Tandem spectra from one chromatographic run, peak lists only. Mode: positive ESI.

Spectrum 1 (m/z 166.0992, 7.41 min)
80.952 (4), 84.067 (4), 85.074 (5), 122.942 (5), 124.087 (100), 125.069 (4), 125.092 (5), 150.071 (5), 166.099 (94)

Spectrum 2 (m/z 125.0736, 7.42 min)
83.062 (100), 107.063 (83), 115.963 (83)

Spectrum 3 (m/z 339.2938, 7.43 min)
125.098 (2), 151.066 (2), 163.151 (3), 170.990 (2), 171.178 (2), 172.145 (2), 199.878 (2), 216.123 (2), 239.130 (2), 244.030 (2), 275.238 (2), 279.144 (3), 296.175 (3), 337.070 (5), 337.109 (100), 337.171 (2), 337.197 (2), 337.276 (6)

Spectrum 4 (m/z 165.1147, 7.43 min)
84.051 (12), 107.065 (9), 123.091 (9), 124.047 (7), 124.089 (100), 124.136 (9), 125.092 (5), 148.088 (6), 156.858 (7), 165.115 (29)

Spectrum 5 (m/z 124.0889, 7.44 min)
83.061 (4), 124.088 (100)

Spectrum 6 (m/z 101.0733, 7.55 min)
83.086 (13), 101.072 (100)

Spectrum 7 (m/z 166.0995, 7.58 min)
80.051 (3), 81.042 (4), 121.077 (4), 124.090 (100), 125.070 (4), 125.089 (8), 126.087 (5), 133.980 (3), 148.084 (11), 149.070 (3), 166.100 (84)

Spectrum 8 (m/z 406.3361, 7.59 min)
153.053 (8), 155.016 (7), 174.992 (9), 223.118 (8), 233.158 (8), 263.010 (8), 264.229 (7), 293.241 (8), 298.942 (6), 339.229 (13), 345.238 (6), 360.328 (18), 361.311 (7), 364.141 (8), 365.173 (7), 387.376 (7), 404.262 (8), 406.340 (100)

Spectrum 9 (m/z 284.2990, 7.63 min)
80.950 (4), 83.089 (5), 95.078 (3), 97.102 (5), 99.086 (7), 125.102 (4), 125.133 (4), 156.134 (6), 167.147 (4), 169.111 (6), 177.165 (6), 189.045 (5), 209.192 (4), 216.924 (4), 224.210 (5), 263.035 (4), 265.260 (9), 284.301 (100)

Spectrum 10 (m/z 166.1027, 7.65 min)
107.059 (4), 108.068 (4), 124.087 (59), 125.090 (5), 166.100 (100)

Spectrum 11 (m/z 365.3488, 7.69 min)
85.030 (97), 99.117 (100), 109.102 (68), 124.082 (65), 124.939 (57), 149.023 (86), 168.045 (46), 184.075 (57), 226.955 (89), 229.202 (49), 286.838 (51), 329.174 (81), 363.201 (54)

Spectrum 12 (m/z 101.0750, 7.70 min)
83.085 (6), 101.074 (100)

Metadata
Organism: Homo sapiens
Instrument: impact
Clinical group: healthy
Extract: ethanol-water (9:1)
Method: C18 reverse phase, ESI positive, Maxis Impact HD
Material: feces
Time: day 12
Study: Malawi Legume Study
Repository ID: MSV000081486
